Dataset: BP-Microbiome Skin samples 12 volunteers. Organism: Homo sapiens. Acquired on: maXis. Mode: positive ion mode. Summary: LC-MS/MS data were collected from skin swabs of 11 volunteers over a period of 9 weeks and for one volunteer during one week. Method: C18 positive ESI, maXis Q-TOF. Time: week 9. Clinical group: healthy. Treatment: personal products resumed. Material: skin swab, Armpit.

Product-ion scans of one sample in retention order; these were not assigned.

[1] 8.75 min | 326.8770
90.976 1.00
107.970 0.58
132.983 0.40
158.966 0.54
184.983 0.47
190.919 0.76
251.902 0.30
261.910 0.28
264.891 0.28
281.899 0.21
288.887 0.25
293.215 0.40
309.229 0.37
325.224 0.49
325.271 0.32

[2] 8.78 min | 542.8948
101.094 0.23
115.075 0.17
115.112 1.00
116.115 0.11
117.091 0.44
173.154 0.82
174.159 0.12
175.132 0.30
185.136 0.15
203.164 0.14
214.156 0.39
231.197 0.31
233.176 0.42
243.177 0.11
249.207 0.14
289.238 0.15
445.309 0.12
540.410 0.10

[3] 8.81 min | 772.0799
101.096 0.80
115.077 0.36
116.120 0.35
117.095 0.44
136.969 0.38
145.125 0.40
173.154 1.00
174.107 0.35
214.155 0.66
215.169 0.35
226.954 0.34
233.174 0.37
241.204 0.49
269.717 0.52
291.213 0.38
322.834 0.37
336.775 0.36
356.798 0.36

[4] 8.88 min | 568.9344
99.079 0.34
113.067 0.19
115.115 0.78
117.090 0.50
172.831 0.19
173.151 1.00
174.162 0.19
175.133 0.18
185.132 0.19
214.154 0.18
231.193 0.38
255.153 0.18
269.724 0.17
289.233 0.24
298.749 0.29
301.214 0.18
347.268 0.23
405.322 0.21

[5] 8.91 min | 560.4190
101.095 0.35
115.113 0.27
117.093 1.00
173.147 0.29
173.166 0.62
176.137 0.27
191.086 0.34
226.950 0.26
233.178 0.62
330.895 0.26
335.245 0.26
344.764 0.29
351.809 0.27
400.756 0.35
423.053 0.33
490.434 0.29
494.815 0.39
511.685 0.29

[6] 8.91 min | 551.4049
80.948 0.41
81.032 0.38
90.976 0.40
115.113 0.44
117.091 1.00
173.155 0.54
175.094 0.40
185.137 0.40
193.145 0.38
214.157 0.62
261.897 0.41
280.263 0.67
328.776 0.41
348.285 0.39
528.125 0.40
531.685 0.48
543.393 0.44
549.371 0.61

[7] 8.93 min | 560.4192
99.078 0.20
101.102 0.27
115.076 0.45
115.112 0.37
117.090 1.00
127.148 0.19
146.116 0.30
158.964 0.55
173.124 0.22
173.158 0.21
174.153 0.20
175.132 0.32
199.133 0.19
226.951 0.22
231.199 0.20
284.820 0.22
344.768 0.19
346.804 0.19

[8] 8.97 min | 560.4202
115.113 0.44
117.091 0.88
159.134 0.47
173.154 0.84
175.133 0.81
184.885 0.50
193.095 0.68
200.958 0.54
203.165 0.55
224.804 0.50
226.949 0.51
233.177 1.00
261.711 0.43
280.257 0.46
309.224 0.46
391.148 0.49
407.296 0.43
541.780 0.51

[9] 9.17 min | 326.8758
90.978 1.00
102.095 0.38
120.111 0.55
128.152 0.37
158.963 0.91
175.072 0.48
185.083 0.35
209.907 0.36
228.903 0.50
232.912 0.57
233.893 0.32
261.895 0.32
273.189 0.11
279.910 0.48
282.838 0.27
285.925 0.27
288.854 0.41
311.288 0.33

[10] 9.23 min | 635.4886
101.097 0.34
115.112 0.74
117.090 0.57
173.155 1.00
214.152 0.40
231.196 0.36
232.184 0.38
233.172 0.75
269.722 0.93
270.224 0.34
272.203 0.34
289.238 0.38
430.914 0.37
444.846 0.34
446.335 0.45
471.108 0.43
589.839 0.39
635.484 0.46

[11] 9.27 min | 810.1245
116.116 0.44
160.137 0.46
173.153 1.00
184.892 0.42
200.981 0.44
216.925 0.54
218.916 0.44
226.952 0.46
233.179 0.52
278.738 0.50
286.847 0.40
387.262 0.51
489.858 0.48
611.412 0.41
623.450 0.45
788.790 0.42
803.559 0.40
810.120 0.97

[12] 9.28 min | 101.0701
78.968 0.05
101.070 1.00

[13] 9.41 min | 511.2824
142.938 1.00
160.958 0.13
161.079 0.10
189.165 0.14
228.903 0.11
261.225 0.13
293.882 0.15
302.820 0.13
320.004 0.11
330.837 0.15
342.785 0.12
344.864 0.14
357.781 0.15
372.155 0.13
377.180 0.13
381.326 0.11
469.375 0.12
507.113 0.12

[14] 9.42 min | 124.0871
123.055 0.12
123.092 0.13
124.037 0.23
124.088 1.00
124.166 0.04

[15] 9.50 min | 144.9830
103.955 0.15
104.087 0.25
121.967 1.00
122.141 0.14
122.977 0.26
144.981 0.74

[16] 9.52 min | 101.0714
95.852 0.04
101.071 1.00

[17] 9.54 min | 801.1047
81.030 0.44
101.098 0.41
115.110 0.56
117.090 0.86
173.154 1.00
174.159 0.74
175.134 0.82
185.132 0.42
226.947 0.43
233.178 0.76
234.180 0.39
241.202 0.45
270.724 0.39
284.820 0.38
290.226 0.41
327.764 0.44
668.474 0.46
669.449 0.52

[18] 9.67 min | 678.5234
115.135 0.77
168.923 0.67
213.113 0.75
244.164 0.74
251.165 0.69
257.021 0.81
262.200 0.68
269.248 1.00
284.274 0.67
284.807 0.98
344.879 0.72
347.285 0.74
381.094 0.77
408.827 0.92
515.718 0.82
613.463 0.78
655.987 0.76
660.792 0.78

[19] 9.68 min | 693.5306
101.096 0.47
115.112 0.75
117.090 0.66
173.155 0.95
214.159 0.52
231.196 0.33
233.174 0.54
269.716 0.65
270.715 0.35
284.816 0.32
298.739 0.46
300.248 0.46
308.247 0.36
319.983 0.34
327.763 0.51
453.836 0.31
691.572 0.31
693.531 1.00

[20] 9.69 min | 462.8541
80.946 0.17
81.989 0.30
87.979 0.17
90.978 0.18
90.993 0.21
108.985 0.16
158.962 0.40
200.944 0.19
217.075 0.15
226.951 1.00
227.036 0.18
265.189 0.19
312.028 0.20
326.865 0.19
346.793 0.32
352.787 0.17
373.206 0.16
387.121 0.20

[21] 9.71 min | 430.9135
80.952 0.34
90.977 0.41
158.965 0.64
159.968 0.33
178.896 0.28
207.909 0.40
226.952 1.00
256.864 0.41
293.899 0.32
296.875 0.35
301.972 0.38
308.017 0.29
342.766 0.45
355.213 0.56
362.928 0.46
384.749 0.41
428.298 0.29
429.298 0.31

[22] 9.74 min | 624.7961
76.078 0.63
101.095 0.71
116.071 0.56
117.091 0.75
173.156 0.81
175.130 0.67
214.157 1.00
247.830 0.56
272.198 0.55
272.703 0.58
285.812 0.55
286.853 0.58
299.244 0.54
301.721 0.76
343.908 0.63
357.285 0.57
378.281 0.55
386.307 0.69

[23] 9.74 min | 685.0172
115.114 0.72
116.118 0.25
117.091 0.70
162.013 0.28
173.154 1.00
175.137 0.28
176.139 0.28
185.135 0.29
231.195 0.25
232.199 0.25
240.734 0.30
249.212 0.27
255.054 0.25
291.222 0.35
298.741 0.27
327.756 0.30
336.768 0.26
473.864 0.35

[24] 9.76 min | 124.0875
123.093 0.16
123.960 0.05
123.978 0.19
124.038 0.19
124.088 1.00
124.107 0.14

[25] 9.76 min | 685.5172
115.114 0.50
116.115 0.20
133.086 0.21
173.153 1.00
174.162 0.14
175.135 0.16
214.152 0.26
231.197 0.19
232.187 0.15
233.178 0.35
242.938 0.15
298.740 0.20
301.218 0.14
305.879 0.16
327.761 0.17
330.244 0.18
427.307 0.19
429.274 0.15

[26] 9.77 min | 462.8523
82.989 0.24
85.098 0.40
90.978 0.34
97.102 0.36
141.073 0.37
158.966 1.00
183.211 0.42
200.953 0.33
226.949 0.87
265.199 0.34
294.943 0.52
308.890 0.23
360.037 0.32
387.113 0.28
406.146 0.33
421.362 0.51
443.183 0.25
447.209 0.24

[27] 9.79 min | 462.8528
90.974 0.18
97.098 0.24
133.989 0.22
158.963 1.00
225.189 0.24
225.882 0.23
226.952 0.82
227.252 0.21
227.974 0.48
251.054 0.20
294.946 0.18
295.086 0.27
324.783 0.22
326.882 0.22
349.018 0.19
352.850 0.19
368.250 0.23
445.365 0.22

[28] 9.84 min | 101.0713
100.088 0.18
101.070 1.00

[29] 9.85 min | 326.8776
90.978 0.46
158.966 1.00
159.172 0.06
159.963 0.14
162.910 0.13
190.905 0.12
214.942 0.15
233.909 0.27
258.955 0.17
260.955 0.11
261.106 0.08
261.887 0.08
279.933 0.18
282.847 0.17
309.068 0.09
311.147 0.19
325.242 0.19

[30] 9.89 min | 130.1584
111.021 0.12
130.159 1.00

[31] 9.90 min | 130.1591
91.067 0.14
97.954 0.12
100.943 0.06
108.995 0.04
111.022 0.11
111.051 0.14
115.962 0.09
122.001 0.07
130.161 1.00

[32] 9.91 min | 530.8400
106.946 0.36
158.967 0.95
177.114 0.21
179.948 0.27
184.892 0.23
226.951 1.00
227.951 0.30
253.881 0.23
294.940 0.31
337.111 0.23
350.818 0.31
360.211 0.32
364.855 0.33
367.213 0.33
414.777 0.28
484.720 0.26
486.852 0.19
505.793 0.20

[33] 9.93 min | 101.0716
83.388 0.04
101.070 1.00

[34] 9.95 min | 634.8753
90.980 0.51
140.067 0.35
158.968 0.53
182.090 0.31
199.784 0.31
226.950 1.00
231.122 0.33
304.906 0.30
362.924 0.49
380.333 0.37
430.915 0.97
465.069 0.46
498.915 0.39
518.736 0.36
524.748 0.31
579.753 0.39
609.450 0.35
627.022 0.34

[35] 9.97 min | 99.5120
88.001 0.28
88.026 0.78
97.010 1.00
97.030 0.21
98.006 0.95

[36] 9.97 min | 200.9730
114.958 0.28
115.966 0.27
116.972 0.30
130.945 0.24
132.962 0.28
133.973 0.29
140.998 0.40
141.958 0.25
143.958 0.37
153.967 0.33
155.978 0.36
156.983 0.61
159.943 0.25
159.973 0.54
172.975 0.29
174.973 0.33
177.955 0.41
200.971 1.00

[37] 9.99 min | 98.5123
79.017 0.53
87.004 0.78
88.003 0.25
88.023 1.00
90.009 0.10
93.069 0.08
94.047 0.10
96.009 0.93
97.010 0.36

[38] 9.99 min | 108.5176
86.006 0.20
86.951 0.17
87.004 1.00
88.007 0.24
88.863 0.24
89.005 0.20
89.961 0.15
90.949 0.56
91.025 0.22
96.010 0.25
97.010 0.23
97.080 0.17
98.013 0.94
99.009 0.20
100.011 0.20
100.030 0.20
105.013 0.17
106.012 0.21

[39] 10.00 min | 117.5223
82.014 0.87
85.945 0.69
95.027 0.77
98.962 0.61
99.879 0.68
99.947 0.78
100.025 0.73
106.023 0.83
108.090 0.16
110.016 0.73
113.967 0.34
114.958 1.00
